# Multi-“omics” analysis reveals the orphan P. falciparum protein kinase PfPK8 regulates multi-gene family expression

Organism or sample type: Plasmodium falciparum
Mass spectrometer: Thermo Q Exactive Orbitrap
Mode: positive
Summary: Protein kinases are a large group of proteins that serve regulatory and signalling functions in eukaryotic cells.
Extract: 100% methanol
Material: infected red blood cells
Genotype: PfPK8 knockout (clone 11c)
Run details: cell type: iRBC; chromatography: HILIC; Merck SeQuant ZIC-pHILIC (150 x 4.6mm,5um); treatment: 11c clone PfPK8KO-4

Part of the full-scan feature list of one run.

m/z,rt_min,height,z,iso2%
98.984,15.60,2.0e6,-,-
319.072,15.62,4.0e6,1,4
106.050,15.67,1.1e7,1,1
418.204,15.76,2.7e6,1,-
142.026,15.79,1.5e7,1,1
424.064,15.79,2.6e6,1,4
283.045,15.81,8.6e6,1,2
308.091,15.82,3.3e6,1,-
348.140,15.84,1.6e6,1,-
584.089,15.97,1.7e6,1,7
447.068,16.12,7.8e6,1,3
186.016,16.15,1.7e6,-,-
389.132,16.22,4.1e6,1,3
251.629,16.22,2.2e6,2,-
502.251,16.22,1.7e6,1,5
191.066,16.26,1.6e6,1,-
284.172,16.29,2.4e6,1,1
262.140,16.31,6.7e6,1,2
177.051,16.34,1.6e6,1,-
364.065,16.45,3.2e6,1,3
399.144,16.46,1.3e7,1,5
277.103,16.46,1.6e6,1,-
744.083,16.48,2.4e6,1,8
374.155,16.56,1.3e7,1,3
234.145,16.56,1.4e6,1,-
204.134,16.70,1.7e6,-,-
427.095,16.80,1.9e6,1,10
198.097,16.88,5.1e6,1,-
263.087,16.90,2.3e6,1,2
203.053,16.93,2.1e6,1,2
249.072,17.04,3.7e6,1,2
219.134,17.09,2.1e6,1,-
711.126,17.12,1.4e6,1,19
307.083,17.14,2.5e6,2,-
613.159,17.15,8.1e6,1,14
210.061,17.68,1.4e6,-,-
424.102,18.10,1.4e6,1,6
131.118,18.88,6.3e6,1,-
104.107,19.67,2.2e7,1,-
265.112,20.12,6.8e6,1,4
357.250,21.10,2.0e6,1,3
309.166,21.13,3.0e6,1,2
203.150,21.24,3.5e6,1,-
189.160,21.48,1.3e7,1,1
246.181,21.88,1.4e6,1,1
133.097,22.00,4.0e6,1,-
147.113,22.69,4.0e7,1,-
130.086,22.69,6.5e6,1,1
293.218,22.70,2.6e6,1,2
169.095,22.70,2.0e6,1,-
175.119,23.71,4.9e7,1,-
168.946,26.18,2.4e7,1,1
358.918,26.18,3.1e6,-,-
212.936,26.18,3.0e6,1,-
274.934,26.18,2.2e6,1,-
380.874,26.22,6.0e6,1,6
128.953,26.23,6.1e7,1,-
234.918,26.23,2.3e7,1,-
318.900,26.23,1.1e7,-,-
340.882,26.23,1.1e7,1,2
296.918,26.23,9.7e6,-,-
526.883,26.23,7.2e6,1,-
380.900,26.23,6.7e6,-,-
446.846,26.23,5.9e6,1,2
402.882,26.23,5.8e6,1,-
464.883,26.23,5.1e6,1,-
548.865,26.23,4.9e6,1,3
632.847,26.23,4.7e6,1,3
252.928,26.23,4.2e6,-,-
486.865,26.23,3.7e6,1,4
610.865,26.23,3.1e6,1,-
424.864,26.23,3.1e6,1,2
800.812,26.23,3.0e6,1,5
694.848,26.23,2.7e6,1,-
778.830,26.23,2.4e6,1,-
884.794,26.23,2.3e6,1,5
654.829,26.23,2.3e6,1,-
552.810,26.23,2.1e6,1,-
508.847,26.23,1.7e6,1,-
621.857,26.23,1.7e6,1,-
442.901,26.23,1.6e6,-,-
590.856,26.23,1.4e6,1,-
663.847,26.23,1.4e6,1,-
274.910,26.25,1.4e7,1,2
716.830,26.25,4.1e6,1,-
570.847,26.25,2.9e6,1,4
486.838,26.25,1.5e6,1,10
674.839,26.25,1.5e6,1,-
176.875,26.95,1.3e7,1,22
94.930,26.95,5.4e6,-,-
276.832,26.95,1.9e6,1,29
314.787,26.95,1.5e6,1,33
376.788,26.95,1.4e6,1,38
232.842,26.95,1.4e6,1,30
212.095,27.97,5.6e6,-,-
100.076,28.12,1.3e6,-,-
276.196,28.17,2.8e6,1,-
145.097,28.20,3.3e6,-,-
158.154,28.20,2.1e6,-,-
285.254,28.20,1.9e6,1,-
128.071,28.20,1.8e6,-,-
412.342,28.20,1.7e6,-,-
279.159,28.23,3.0e6,1,-
398.326,28.23,1.9e6,1,-
340.303,28.25,2.3e6,2,-
198.149,28.25,2.2e6,-,-
393.312,28.25,1.9e6,1,-
192.138,28.26,4.6e6,1,-
230.248,28.26,2.3e6,-,-
340.216,28.30,3.0e6,-,-
453.277,28.34,2.4e6,-,-
401.264,28.37,3.5e7,1,-
215.175,28.37,1.4e7,1,-
243.170,28.37,6.4e6,-,-
340.225,28.37,3.1e6,-,-
702.496,28.37,2.7e6,-,-
313.248,28.37,2.0e6,-,-
231.170,28.37,1.6e6,-,-
227.175,28.39,3.7e7,-,-
717.466,28.39,1.4e6,-,-
276.728,28.40,5.6e6,-,-
340.303,28.40,4.2e6,-,-
453.411,28.40,3.1e6,-,-
679.634,28.40,2.0e6,1,-
340.259,28.43,3.4e8,2,-
453.343,28.43,2.5e8,1,-
470.370,28.43,5.4e7,1,5
696.538,28.43,2.4e7,1,12
441.343,28.43,4.3e6,1,-
351.250,28.43,3.1e6,2,-
403.270,28.43,1.4e6,-,-
227.677,28.43,1.4e6,-,-
679.511,28.45,1.7e8,1,9
701.494,28.45,5.7e6,-,-
339.251,28.45,1.9e6,2,-
724.570,28.45,1.8e6,1,-
348.759,28.45,1.7e6,1,-
475.325,28.47,2.0e6,-,-
331.755,28.47,1.5e6,-,-
144.138,28.50,7.3e6,1,-
412.304,28.50,2.4e6,2,-
231.185,28.50,1.6e6,1,-
455.349,28.51,1.1e7,-,-
228.179,28.51,4.5e6,-,-
469.339,28.51,3.5e6,-,-
340.315,28.51,2.3e6,-,-
334.259,28.51,1.8e6,-,-
453.429,28.51,1.6e6,-,-
340.216,28.53,3.8e6,2,-
453.276,28.53,3.0e6,1,-
679.387,28.53,1.6e6,-,-
453.845,28.55,1.6e7,1,-
371.265,28.56,5.8e6,-,-
348.257,28.56,4.0e6,-,-
597.434,28.56,1.8e6,-,-
340.303,28.58,4.4e6,2,-
299.220,28.58,4.2e6,2,-
340.204,28.58,2.5e6,-,-
679.635,28.58,1.8e6,-,-
453.258,28.58,1.5e6,-,-
200.201,28.61,5.4e6,1,-
172.170,28.61,4.4e6,-,-
462.350,28.61,2.4e6,2,-
372.268,28.61,1.4e6,-,-
331.254,28.62,3.1e6,-,-
453.291,28.64,1.4e6,-,-
340.203,28.70,1.9e6,2,-
340.225,28.72,2.7e6,-,-
277.229,28.78,2.2e6,2,-
215.129,29.21,1.4e6,1,-
151.032,30.30,3.5e6,1,4
